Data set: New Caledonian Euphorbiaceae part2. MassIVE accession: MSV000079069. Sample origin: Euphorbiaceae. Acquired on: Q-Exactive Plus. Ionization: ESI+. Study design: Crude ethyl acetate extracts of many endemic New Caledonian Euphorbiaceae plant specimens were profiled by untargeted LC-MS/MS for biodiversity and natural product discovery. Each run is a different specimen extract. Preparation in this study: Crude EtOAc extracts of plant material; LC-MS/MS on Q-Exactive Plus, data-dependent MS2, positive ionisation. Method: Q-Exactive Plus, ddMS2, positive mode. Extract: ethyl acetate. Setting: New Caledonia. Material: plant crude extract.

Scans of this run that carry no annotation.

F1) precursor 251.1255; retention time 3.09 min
251.125; 100
81.034; 14
81.070; 13
107.086; 11
119.086; 11
145.101; 11
233.153; 8
131.085; 8
95.085; 8
187.148; 8
67.055; 8
135.081; 8
50.043; 7
95.050; 7

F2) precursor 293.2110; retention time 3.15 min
81.070; 100
95.086; 74
107.086; 48
119.086; 41
109.102; 38
93.070; 36
67.055; 29
133.101; 29
105.070; 28
79.055; 27
275.199; 27
123.117; 26
121.101; 25
109.065; 25

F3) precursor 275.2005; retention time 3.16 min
133.101; 100
119.086; 90
275.200; 83
105.070; 73
147.117; 69
81.070; 64
93.070; 50
95.086; 50
91.055; 45
107.086; 42
145.101; 40
67.055; 38
121.101; 35
69.070; 29

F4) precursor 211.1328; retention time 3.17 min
81.070; 100
147.117; 93
119.086; 58
105.070; 52
123.117; 40
121.101; 39
91.055; 38
157.101; 34
67.055; 31
97.065; 25
175.112; 23
133.101; 22
69.070; 21
107.086; 19

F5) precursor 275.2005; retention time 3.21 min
133.101; 100
275.200; 87
105.070; 80
81.070; 72
119.086; 71
147.117; 63
93.070; 62
107.086; 45
95.086; 43
91.054; 42
67.055; 41
121.101; 35
107.049; 33
69.070; 31

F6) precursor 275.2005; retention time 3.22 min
119.086; 100
275.200; 99
81.070; 94
133.101; 93
105.070; 87
147.117; 78
107.086; 59
93.070; 55
67.055; 47
95.086; 46
91.055; 44
79.055; 40
107.049; 34
131.086; 34

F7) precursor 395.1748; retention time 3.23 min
98.097; 100
311.117; 54
182.154; 15
312.119; 4

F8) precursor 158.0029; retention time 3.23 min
106.992; 100
125.002; 98
128.951; 31
97.008; 30
55.935; 27
78.997; 20
135.945; 16
115.964; 10
146.961; 8
117.960; 7
90.948; 6
88.969; 5
153.956; 5
107.951; 5

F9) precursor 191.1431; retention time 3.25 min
191.143; 100
107.086; 96
109.101; 92
121.101; 75
173.132; 63
131.085; 53
133.101; 49
71.050; 46
147.117; 39
105.070; 30
149.132; 25
85.065; 24
135.080; 21
123.081; 21

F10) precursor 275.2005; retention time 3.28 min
133.101; 100
275.200; 97
105.070; 81
119.086; 72
147.117; 66
81.070; 47
107.086; 41
95.086; 39
145.101; 39
91.054; 39
93.070; 34
79.055; 29
67.055; 28
161.132; 27

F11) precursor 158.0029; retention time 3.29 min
106.992; 100
125.003; 98
128.951; 30
97.008; 30
55.935; 24
78.997; 19
135.945; 15
115.964; 11
146.961; 9
117.960; 6
90.948; 5
107.951; 5
153.956; 5
72.938; 4

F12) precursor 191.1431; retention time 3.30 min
135.080; 100
191.143; 53
173.132; 28
107.086; 24
121.101; 16
131.085; 14
105.963; 13
95.086; 13
133.101; 12
109.101; 12
61.011; 11
150.951; 11
149.096; 10
149.133; 10

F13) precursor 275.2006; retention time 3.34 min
133.101; 100
275.200; 75
105.070; 65
119.086; 64
147.117; 63
81.070; 36
91.055; 34
93.070; 33
107.086; 31
95.086; 27
145.101; 26
79.055; 22
121.101; 21
131.086; 21

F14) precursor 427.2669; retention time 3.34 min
427.267; 100
64.945; 19
121.029; 8
64.949; 8
404.994; 4
113.951; 4
93.070; 4
327.006; 4

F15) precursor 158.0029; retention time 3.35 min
106.992; 100
125.003; 98
128.951; 32
97.008; 30
55.935; 26
78.998; 19
135.945; 15
115.964; 11
146.961; 9
117.960; 6
90.948; 6
107.951; 5
88.969; 4
153.956; 4

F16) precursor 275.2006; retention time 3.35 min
133.101; 100
105.070; 85
119.086; 75
147.117; 68
275.200; 66
91.055; 48
81.070; 47
95.086; 38
107.086; 38
67.055; 35
145.101; 35
93.070; 34
79.055; 32
131.086; 29

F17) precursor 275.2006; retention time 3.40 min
275.200; 100
133.101; 94
147.117; 88
105.070; 88
119.086; 83
81.070; 51
93.070; 41
91.055; 40
95.086; 38
145.101; 36
107.086; 34
67.055; 32
159.117; 30
121.101; 28

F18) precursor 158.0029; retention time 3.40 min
106.992; 100
125.003; 100
128.951; 32
97.008; 30
55.935; 26
78.997; 21
135.945; 15
115.964; 11
146.961; 7
117.960; 7
90.948; 6
107.951; 5
153.956; 5
74.938; 4

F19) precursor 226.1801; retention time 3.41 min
180.175; 100
83.086; 76
81.070; 65
163.148; 56
95.086; 53
107.086; 47
97.101; 45
121.101; 34
69.070; 31
67.055; 28
226.180; 24
55.055; 24
93.070; 22
57.071; 21

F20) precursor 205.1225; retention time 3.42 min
145.101; 100
147.080; 69
163.111; 58
119.085; 26
121.101; 22
205.122; 19
105.070; 19
187.112; 15
84.960; 15
159.116; 13
81.070; 12
109.065; 10
146.104; 9
91.054; 8

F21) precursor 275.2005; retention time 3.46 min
133.101; 100
275.200; 93
105.070; 93
119.086; 92
147.117; 82
91.055; 52
81.070; 49
145.101; 42
107.086; 42
95.086; 36
93.070; 35
79.055; 34
67.055; 30
69.070; 30

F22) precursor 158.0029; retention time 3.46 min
106.992; 100
125.003; 96
128.951; 30
97.008; 29
55.935; 24
78.997; 20
135.945; 14
115.964; 11
146.961; 8
117.960; 6
90.948; 5
107.951; 5
153.956; 5
74.938; 4

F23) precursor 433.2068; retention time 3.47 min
155.070; 100
111.044; 24
173.081; 19
83.050; 9
217.107; 9
55.055; 6
127.075; 6
156.073; 5

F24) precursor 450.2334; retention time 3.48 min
155.070; 100
173.081; 23
217.107; 17
111.044; 14
156.073; 5
433.205; 5

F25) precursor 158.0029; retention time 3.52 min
106.992; 100
125.003; 98
97.008; 30
128.951; 29
55.935; 22
78.997; 20
135.945; 13
115.964; 12
146.961; 8
117.960; 7
90.948; 5
107.951; 5
74.938; 5
153.956; 4

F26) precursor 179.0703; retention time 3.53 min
161.060; 100
133.065; 43
179.070; 28
151.075; 8
162.063; 6
105.070; 6

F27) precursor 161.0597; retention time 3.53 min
133.065; 100
105.070; 78
161.060; 36
115.054; 6
134.068; 5
106.073; 4

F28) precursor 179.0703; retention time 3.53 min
161.059; 100
133.065; 48
179.070; 26
162.063; 21
134.068; 8
105.070; 8
151.075; 7

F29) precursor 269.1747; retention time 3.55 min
81.070; 100
93.070; 81
67.055; 74
107.086; 56
79.055; 39
57.034; 37
121.101; 36
69.071; 36
149.132; 32
95.086; 28
83.086; 27
97.065; 16
159.117; 15
91.055; 15

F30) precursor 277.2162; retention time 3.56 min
93.070; 100
277.216; 74
107.086; 72
81.070; 70
67.055; 53
135.117; 50
79.055; 50
121.101; 49
95.086; 46
69.070; 34
133.101; 34
147.117; 32
109.101; 32
55.055; 31

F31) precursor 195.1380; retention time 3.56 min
81.070; 100
93.070; 76
135.117; 64
118.925; 58
133.101; 56
166.995; 54
67.055; 52
95.086; 44
107.086; 37
185.006; 36
90.948; 35
79.055; 34
159.117; 31
91.055; 30

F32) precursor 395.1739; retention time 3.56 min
98.097; 100
311.117; 59
131.049; 15
182.154; 14

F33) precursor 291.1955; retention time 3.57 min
291.195; 100
81.070; 79
119.086; 74
147.080; 65
93.070; 55
273.184; 51
123.081; 50
107.086; 49
67.055; 46
145.101; 44
117.070; 43
95.086; 42
97.101; 41
131.085; 41

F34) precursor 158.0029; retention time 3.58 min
106.992; 100
125.003; 96
97.008; 28
128.951; 28
55.935; 21
78.997; 19
135.945; 14
115.964; 13
117.960; 7
146.961; 6
90.948; 6
74.938; 5
107.951; 5
88.969; 4

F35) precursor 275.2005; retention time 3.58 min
133.101; 100
275.200; 82
119.086; 73
105.070; 67
147.117; 58
81.070; 53
91.055; 44
145.101; 39
107.086; 38
93.070; 36
95.086; 36
67.055; 30
131.086; 29
159.116; 26

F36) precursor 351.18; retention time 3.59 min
351.177; 100
81.070; 10
93.070; 7
147.117; 6
95.086; 6
133.101; 5
259.205; 5
55.055; 5
121.101; 5
119.086; 5
91.054; 4
161.132; 4
83.086; 4
109.101; 4

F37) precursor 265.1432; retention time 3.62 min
109.065; 100
219.138; 68
229.122; 43
247.133; 32
95.086; 32
175.075; 30
183.117; 30
265.143; 26
142.950; 26
81.070; 26
127.075; 22
173.060; 15
71.050; 15
93.070; 13

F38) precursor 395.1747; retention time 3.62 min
98.097; 100
311.117; 49
182.154; 16
131.049; 4

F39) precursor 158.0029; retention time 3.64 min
106.992; 100
125.003; 98
97.008; 29
128.951; 28
55.935; 21
78.998; 19
115.964; 14
135.945; 13
146.961; 8
117.960; 7
107.951; 5
90.948; 5
74.938; 5

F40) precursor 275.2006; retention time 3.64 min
133.101; 100
105.070; 83
275.200; 75
119.086; 64
147.117; 51
91.055; 47
81.070; 44
107.086; 36
95.086; 34
145.101; 34
93.070; 32
131.086; 31
67.055; 28
121.101; 27

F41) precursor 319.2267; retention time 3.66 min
175.148; 100
221.154; 53
119.086; 28
95.086; 11
107.086; 10
133.101; 10
159.116; 7
147.117; 7
109.101; 7
135.081; 6
81.070; 6
121.102; 5
135.118; 5
83.050; 5

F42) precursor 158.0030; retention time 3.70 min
106.992; 100
125.003; 83
128.951; 26
97.008; 25
55.935; 23
78.998; 20
115.964; 13
135.945; 12
117.960; 7
146.961; 6
74.938; 5
90.948; 5
107.951; 5

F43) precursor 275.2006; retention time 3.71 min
275.200; 100
133.101; 88
119.086; 84
105.070; 80
63.956; 69
147.117; 60
81.070; 49
145.101; 42
91.055; 40
107.086; 39
93.070; 36
95.086; 32
67.055; 29
121.101; 28

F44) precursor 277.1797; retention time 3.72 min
123.081; 100
231.174; 90
121.101; 79
109.065; 64
213.164; 51
277.180; 43
139.112; 32
95.086; 21
81.070; 21
173.133; 20
111.081; 20
97.065; 19
149.096; 18
167.106; 17

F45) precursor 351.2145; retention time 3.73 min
351.214; 100
81.070; 5
333.198; 4
265.166; 4
79.022; 4
93.071; 3
69.070; 3
62.019; 3
95.086; 3
273.925; 3
85.910; 3
246.937; 3

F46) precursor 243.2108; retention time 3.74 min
243.211; 100
95.086; 46
147.117; 34
187.148; 28
119.086; 24
81.070; 22
135.117; 21
149.132; 20
173.132; 20
133.101; 19
107.086; 19
159.117; 18
121.101; 17
109.101; 16

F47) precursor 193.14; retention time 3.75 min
119.049; 100
120.053; 15
193.142; 10
100.076; 7

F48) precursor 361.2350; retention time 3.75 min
361.235; 100
230.879; 1
136.883; 1
109.101; 1

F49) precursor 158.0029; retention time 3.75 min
106.992; 100
125.003; 94
97.008; 27
128.951; 26
55.935; 21
78.997; 19
115.964; 14
135.945; 13
117.960; 8
146.961; 6
74.938; 5
90.948; 5
107.951; 4
153.956; 4

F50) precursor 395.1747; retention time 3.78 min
98.097; 100
311.117; 43
182.154; 17
312.119; 4

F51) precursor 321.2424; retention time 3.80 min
95.086; 100
109.101; 60
107.086; 58
121.101; 56
285.221; 54
135.117; 50
93.070; 50
159.117; 49
119.086; 46
261.127; 43
147.117; 37
145.101; 37
81.070; 37
123.117; 36

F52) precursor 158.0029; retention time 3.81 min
106.992; 100
125.003; 97
97.008; 29
128.951; 29
55.935; 22
78.997; 18
115.964; 14
135.945; 13
117.960; 8
146.961; 7
74.938; 5
90.948; 5
107.951; 4

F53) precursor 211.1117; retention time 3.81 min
196.088; 100
211.112; 26
183.117; 12
197.092; 11
168.093; 8
155.085; 8

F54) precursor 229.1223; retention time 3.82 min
196.088; 100
211.111; 82
229.122; 66
183.117; 46
187.111; 26
131.085; 26
109.101; 22
168.093; 18
95.086; 17
199.111; 17
145.065; 15
185.095; 15
81.070; 13
173.133; 13

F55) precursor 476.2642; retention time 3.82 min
131.049; 100
211.111; 21
229.121; 19
196.088; 9

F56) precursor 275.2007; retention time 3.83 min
133.101; 100
275.200; 78
105.070; 72
119.086; 71
147.117; 67
91.055; 47
81.070; 35
107.086; 34
145.101; 30
95.086; 30
93.070; 25
131.085; 24
67.055; 23
69.070; 21

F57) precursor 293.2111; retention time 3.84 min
95.050; 100
107.086; 85
293.210; 67
81.070; 62
67.055; 45
93.070; 41
133.101; 41
97.102; 40
55.055; 39
163.111; 38
79.055; 38
121.101; 38
275.201; 38
83.086; 35

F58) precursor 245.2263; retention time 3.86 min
135.117; 100
149.132; 98
163.148; 55
95.086; 54
121.101; 51
81.070; 51
109.101; 50
245.226; 50
107.086; 43
93.070; 40
189.164; 35
97.102; 30
123.117; 26
69.070; 25

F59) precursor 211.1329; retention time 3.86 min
81.034; 100
83.050; 48
83.086; 48
81.070; 41
95.050; 40
55.055; 33
95.086; 32
119.085; 31
196.088; 30
79.055; 29
91.055; 29
67.055; 27
105.070; 27
93.070; 26

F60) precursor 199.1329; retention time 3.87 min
111.044; 100
125.060; 22
135.117; 19
163.112; 19
145.101; 15
107.086; 14
135.080; 14
128.951; 12
95.086; 12
181.122; 12
74.097; 12
57.071; 11
125.003; 9
55.055; 8

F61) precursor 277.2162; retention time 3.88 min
93.070; 100
121.101; 73
135.117; 66
107.086; 63
81.070; 55
95.086; 49
111.081; 47
79.055; 45
67.055; 44
149.132; 34
83.086; 34
109.102; 30
55.055; 29
133.101; 28

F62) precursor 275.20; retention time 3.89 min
275.200; 100
133.101; 89
105.070; 88
119.086; 75
147.117; 53
63.916; 45
95.086; 43
91.055; 42
107.086; 37
81.070; 37
67.055; 36
145.101; 30
159.116; 28
69.070; 28

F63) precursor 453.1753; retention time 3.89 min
193.049; 100
155.070; 92
149.023; 35
237.075; 32
281.102; 22
111.044; 21
83.050; 16
255.086; 13
127.075; 9
55.055; 8
194.053; 6
156.074; 5

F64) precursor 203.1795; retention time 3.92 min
203.179; 100
95.086; 60
147.117; 60
119.086; 50
109.101; 47
133.101; 39
84.960; 36
107.086; 35
105.070; 29
81.070; 26
161.132; 26
175.148; 22
121.101; 20
93.070; 16

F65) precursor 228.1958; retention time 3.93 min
95.086; 100
109.101; 64
81.070; 47
83.086; 43
67.055; 41
69.071; 23
97.102; 21
55.055; 20
175.148; 17
133.101; 17
119.086; 13
142.950; 11
123.117; 10
111.081; 9

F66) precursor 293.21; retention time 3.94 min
151.112; 100
293.211; 55
95.086; 48
81.070; 48
95.050; 35
67.055; 32
93.070; 29
107.086; 25
119.085; 23
69.070; 23
105.070; 22
71.086; 22
79.055; 20
109.101; 20

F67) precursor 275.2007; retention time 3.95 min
133.101; 100
105.070; 82
275.200; 80
119.086; 72
147.117; 64
81.070; 47
93.070; 39
91.055; 37
145.101; 35
95.086; 33
107.086; 29
131.085; 29
55.055; 23
159.117; 22

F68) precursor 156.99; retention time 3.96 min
125.003; 100
106.992; 90
115.964; 78
97.008; 30
74.938; 24
78.997; 17
133.975; 13
92.948; 7
102.092; 6
126.955; 5

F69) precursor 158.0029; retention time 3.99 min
106.992; 100
125.003; 94
97.008; 28
128.951; 23
78.998; 22
55.935; 19
115.964; 15
135.945; 12
102.092; 9
117.960; 8
146.961; 5
74.938; 5
90.948; 4

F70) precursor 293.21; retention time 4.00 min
91.055; 100
95.050; 72
293.211; 71
81.070; 57
93.070; 42
95.086; 39
107.086; 33
163.111; 31
79.055; 29
55.055; 29
67.055; 28
145.101; 28
83.086; 26
121.101; 24

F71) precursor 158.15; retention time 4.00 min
106.992; 100
125.003; 94
128.951; 30
97.008; 29
55.935; 24
78.998; 20
158.154; 19
135.945; 15
117.960; 10
102.092; 9
146.961; 8
90.948; 5
107.951; 5
153.956; 5

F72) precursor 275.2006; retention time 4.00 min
133.101; 100
105.070; 90
119.086; 84
275.200; 78
147.117; 60
81.070; 59
145.101; 41
91.055; 40
93.070; 39
95.086; 35
107.086; 31
67.055; 29
131.085; 29
159.117; 28

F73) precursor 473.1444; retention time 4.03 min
149.023; 100
385.092; 57
341.065; 53
193.050; 52
359.076; 31
429.118; 25
175.039; 15
386.094; 7
473.143; 6
342.068; 6
150.027; 4
430.122; 4

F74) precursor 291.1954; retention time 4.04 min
135.080; 100
119.086; 88
81.070; 78
147.080; 66
145.101; 65
79.055; 55
131.086; 53
109.065; 51
107.086; 49
117.070; 47
93.070; 45
105.070; 44
67.055; 42
55.055; 35

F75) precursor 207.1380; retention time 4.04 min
93.070; 100
147.117; 69
184.969; 27
79.055; 24
91.055; 23
105.070; 19
171.117; 17
81.070; 16
67.055; 16
115.964; 15
207.138; 14
189.128; 13
119.086; 13
161.133; 11

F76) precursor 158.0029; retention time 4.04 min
106.992; 100
125.003; 91
97.008; 26
128.951; 23
78.998; 20
55.935; 17
115.964; 14
135.945; 12
117.960; 8
102.092; 7
146.961; 6
74.938; 5
107.951; 4
90.948; 4

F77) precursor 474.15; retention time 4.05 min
149.023; 100
341.065; 49
193.049; 46
385.091; 44
359.076; 29
429.118; 19
386.095; 16
175.039; 16
342.069; 16
150.026; 14
360.079; 9
194.053; 9
430.121; 9
133.029; 4

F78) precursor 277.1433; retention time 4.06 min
171.117; 100
173.132; 78
107.086; 60
199.111; 48
93.070; 46
145.101; 43
81.070; 42
217.122; 37
95.086; 35
121.101; 33
135.117; 33
69.071; 31
245.117; 26
67.055; 25

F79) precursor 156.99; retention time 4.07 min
125.003; 100
106.992; 96
115.964; 76
97.008; 32
74.938; 22
78.997; 18
133.975; 13
92.948; 8
126.955; 5

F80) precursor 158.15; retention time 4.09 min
125.003; 100
106.992; 97
97.008; 31
128.951; 28
55.935; 24
78.997; 19
158.154; 14
135.945; 13
117.960; 10
146.961; 8
102.092; 6
90.948; 5
107.951; 5
153.956; 4

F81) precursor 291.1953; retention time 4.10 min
57.034; 100
135.080; 79
81.070; 62
105.070; 58
91.055; 52
131.085; 51
119.086; 50
145.101; 48
93.070; 47
67.055; 41
79.055; 41
117.070; 38
109.065; 38
107.086; 36

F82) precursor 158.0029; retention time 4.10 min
106.992; 100
125.003; 94
97.008; 29
128.951; 23
78.998; 20
55.935; 18
115.964; 18
135.945; 11
117.960; 9
74.938; 7
102.092; 6
146.961; 5

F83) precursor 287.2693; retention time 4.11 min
226.216; 100
270.242; 11
269.226; 10
95.086; 9
227.220; 9
107.086; 8
109.102; 8
233.096; 7
133.101; 6
81.070; 6
119.086; 6
147.117; 6
173.132; 6
159.117; 6

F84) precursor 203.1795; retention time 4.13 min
203.179; 100
95.086; 55
147.117; 41
109.101; 34
107.086; 33
84.960; 24
133.101; 24
121.101; 20
119.086; 19
81.070; 19
105.070; 18
161.132; 16
93.070; 11
175.148; 10

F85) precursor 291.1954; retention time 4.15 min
119.086; 100
81.070; 90
147.080; 86
131.085; 59
95.086; 56
93.070; 55
79.055; 53
67.055; 53
107.086; 50
55.055; 49
97.101; 48
145.101; 46
273.185; 45
91.055; 43

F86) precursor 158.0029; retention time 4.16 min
106.992; 100
125.003; 92
97.008; 27
128.951; 22
78.998; 20
55.935; 18
115.964; 16
135.945; 11
117.960; 9
74.938; 6
146.961; 6
102.092; 5

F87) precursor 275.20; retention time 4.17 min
275.201; 100
133.101; 89
105.070; 64
147.117; 62
119.086; 58
81.070; 47
91.055; 41
145.101; 31
69.070; 30
67.055; 29
107.086; 28
93.070; 27
95.086; 25
121.101; 24

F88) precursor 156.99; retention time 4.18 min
125.003; 100
106.992; 94
115.964; 87
97.008; 32
74.938; 26
78.998; 18
133.975; 15
92.948; 8
126.955; 4

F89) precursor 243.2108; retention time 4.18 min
243.211; 100
95.086; 42
147.117; 37
187.148; 35
173.133; 31
81.070; 30
119.086; 26
161.132; 26
121.101; 25
133.101; 24
107.086; 23
159.117; 21
135.117; 20
109.101; 18

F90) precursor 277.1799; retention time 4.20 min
137.060; 100
81.070; 15
111.044; 11
93.070; 7
95.086; 7
109.065; 7
107.086; 6
67.055; 6
135.117; 6
147.117; 5
121.101; 5
133.101; 5
69.070; 5
161.096; 5

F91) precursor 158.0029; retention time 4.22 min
106.992; 100
125.003; 93
97.008; 30
128.951; 22
78.998; 21
55.935; 19
115.964; 18
135.945; 11
117.960; 10
74.938; 7
102.092; 6
146.961; 6
90.948; 4
